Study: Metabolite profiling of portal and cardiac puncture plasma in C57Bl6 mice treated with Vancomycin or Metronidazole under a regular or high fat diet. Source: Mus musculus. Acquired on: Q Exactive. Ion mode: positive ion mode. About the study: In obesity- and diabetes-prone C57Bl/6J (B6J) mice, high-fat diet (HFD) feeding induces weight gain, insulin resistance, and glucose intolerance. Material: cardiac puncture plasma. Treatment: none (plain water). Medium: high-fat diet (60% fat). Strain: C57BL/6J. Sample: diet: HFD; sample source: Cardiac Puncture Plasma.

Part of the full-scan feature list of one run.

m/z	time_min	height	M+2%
682.978	5.21	1.8e5	-
114.091	5.21	2.3e5	-
74.096	5.22	1.9e6	-
130.158	5.22	1.1e6	-
83.060	5.22	9.5e5	-
273.046	5.22	6.9e5	-
240.179	5.22	3.4e5	-
103.050	5.22	2.9e5	-
235.091	5.22	2.0e5	-
217.103	5.22	1.8e5	-
653.458	5.23	2.5e5	-
80.020	5.24	1.2e6	-
140.999	5.25	4.5e5	-
505.386	5.25	4.0e5	-
624.437	5.26	3.0e5	-
74.096	5.27	1.8e6	-
260.073	5.27	8.3e5	-
238.092	5.27	3.3e5	-
137.045	5.27	2.5e5	-
595.417	5.28	2.4e5	-
624.938	5.28	1.7e5	-
159.030	5.28	1.9e5	-
342.137	5.28	1.9e5	-
132.076	5.29	3.4e5	-
257.111	5.29	2.3e5	-
80.020	5.30	1.0e6	-
81.025	5.31	2.7e5	-
704.490	5.31	1.8e5	-
74.096	5.32	1.9e6	-
216.084	5.32	7.7e5	-
595.918	5.32	1.7e5	-
233.061	5.33	7.1e5	-
566.396	5.33	2.0e5	-
114.091	5.34	2.5e5	-
211.042	5.34	2.9e5	-
522.594	5.35	7.9e5	7
675.470	5.35	2.3e5	-
74.096	5.35	2.0e6	-
80.020	5.36	8.6e5	-
83.060	5.36	8.3e5	-
173.077	5.37	2.4e5	-
74.096	5.37	1.9e6	-
196.153	5.38	2.9e5	-
83.060	5.38	9.7e5	-
190.049	5.39	1.0e6	-
527.400	5.39	4.7e5	-
646.450	5.39	2.3e5	-
220.062	5.41	3.6e5	-
244.060	5.41	2.4e5	-
223.987	5.41	2.3e5	-
74.096	5.41	2.1e6	-
80.020	5.41	7.7e5	-
460.308	5.42	1.8e5	-
130.158	5.43	1.1e6	-
203.034	5.43	3.3e5	-
296.043	5.43	2.3e5	-
366.099	5.43	3.8e5	-
132.076	5.43	3.6e5	-
364.119	5.43	3.4e5	-
208.117	5.43	3.0e5	-
180.086	5.43	2.3e5	-
147.076	5.43	2.1e5	-
130.049	5.43	2.0e5	-
201.983	5.44	2.1e6	-
219.009	5.44	1.8e5	-
342.137	5.44	1.7e6	-
158.026	5.44	1.3e6	-
162.075	5.44	6.8e5	-
181.052	5.44	5.8e5	-
183.112	5.45	7.1e5	-
141.003	5.45	2.8e5	-
203.978	5.45	1.8e5	-
617.429	5.45	1.8e5	-
74.096	5.46	2.0e6	-
130.158	5.46	1.1e6	-
465.166	5.46	2.9e5	-
513.384	5.46	1.7e5	-
708.141	5.46	1.4e6	16
205.067	5.46	1.2e6	-
155.053	5.46	1.2e6	-
248.062	5.46	3.9e5	-
226.109	5.46	2.4e5	-
260.051	5.46	2.3e5	-
697.483	5.47	2.3e5	-
312.128	5.47	2.7e5	-
226.081	5.48	1.1e6	-
222.096	5.48	8.5e5	-
133.071	5.48	2.3e5	-
798.533	5.48	1.8e5	-
204.085	5.49	1.1e6	-
780.581	5.49	6.4e5	-
112.050	5.49	1.9e5	-
774.535	5.49	1.1e6	-
290.083	5.49	2.1e5	-
86.282	5.49	1.7e5	-
772.520	5.50	1.8e5	-
215.092	5.50	1.7e6	-
140.106	5.50	2.6e5	-
79.022	5.51	8.1e5	-
762.535	5.51	1.9e5	-
327.199	5.51	2.8e5	-
214.080	5.51	2.0e5	-
549.413	5.53	4.4e5	-
130.158	5.54	8.4e5	-
344.225	5.54	2.3e6	3
790.531	5.54	1.7e6	-
724.521	5.54	1.6e6	-
83.060	5.55	6.2e5	-
360.336	5.55	1.1e6	33
267.153	5.55	5.2e5	-
782.598	5.56	7.4e5	-
136.061	5.56	6.5e5	-
388.391	5.56	6.1e5	-
387.355	5.56	1.9e5	-
428.246	5.56	2.5e5	-
639.442	5.56	1.7e5	-
85.393	5.57	2.5e5	-
385.086	5.57	1.9e6	8
389.394	5.57	2.0e5	-
754.567	5.58	1.8e6	15
83.060	5.58	5.9e5	-
186.075	5.58	3.3e5	-
84.945	5.58	2.9e5	-
84.943	5.58	2.0e5	-
341.096	5.58	1.8e5	-
750.535	5.59	2.0e6	-
786.497	5.59	1.7e5	-
762.499	5.59	2.2e5	-
474.202	5.59	1.8e5	-
728.552	5.60	5.6e5	-
726.536	5.60	4.7e5	-
332.307	5.60	3.3e5	-
535.397	5.60	2.2e5	-
342.370	5.60	2.0e5	-
74.096	5.61	1.8e6	-
130.158	5.61	8.9e5	-
701.524	5.61	1.8e5	-
745.491	5.62	2.7e5	-
307.163	5.62	1.8e5	-
276.068	5.63	8.4e5	5
700.521	5.63	4.5e5	-
79.019	5.63	2.8e5	-
80.024	5.64	1.1e6	-
82.726	5.64	2.9e5	-
82.725	5.64	2.0e5	-
758.597	5.64	4.2e5	-
393.308	5.64	1.7e5	-
366.289	5.65	6.5e5	34
760.612	5.65	1.9e5	-
730.568	5.65	1.5e6	-
83.060	5.65	5.3e5	-
173.091	5.65	5.1e5	-
581.329	5.65	2.1e5	-
130.158	5.66	9.9e5	-
185.127	5.66	4.5e5	-
348.323	5.66	2.2e5	-
732.583	5.67	6.7e5	13
571.926	5.67	3.0e5	-
226.142	5.67	2.3e5	-
714.500	5.67	1.8e5	-
738.499	5.68	2.0e5	-
270.313	5.68	5.3e5	-
571.425	5.68	5.1e5	-
702.537	5.68	3.6e5	-
677.241	5.68	2.8e5	-
83.060	5.69	5.6e5	-
704.552	5.69	2.7e5	-
328.318	5.71	1.9e5	-
340.355	5.72	1.7e6	-
135.101	5.72	2.3e5	-
231.082	5.72	2.1e5	-
130.158	5.73	1.4e6	-
374.339	5.73	4.6e5	-
262.178	5.73	3.3e5	-
468.438	5.74	5.5e5	6
254.158	5.74	3.3e5	-
342.137	5.74	2.6e5	-
74.096	5.74	2.5e6	-
361.271	5.74	2.8e5	-
80.024	5.75	9.2e5	-
132.076	5.75	6.7e5	-
335.092	5.75	3.0e5	-
284.293	5.75	2.0e5	-
208.117	5.75	1.8e5	-
157.060	5.75	9.0e5	-
147.076	5.75	3.7e5	-
118.086	5.75	2.2e5	-
130.049	5.75	1.8e5	-
557.409	5.76	2.6e5	-
74.096	5.76	2.4e6	-
80.024	5.76	9.4e5	-
256.298	5.76	3.3e5	-
314.339	5.77	2.2e5	-
300.287	5.78	9.4e5	-
74.096	5.79	2.6e6	-
440.407	5.79	1.0e6	5
312.324	5.79	4.1e5	-
346.308	5.79	1.8e6	3
80.024	5.79	9.1e5	-
258.107	5.79	3.9e5	-
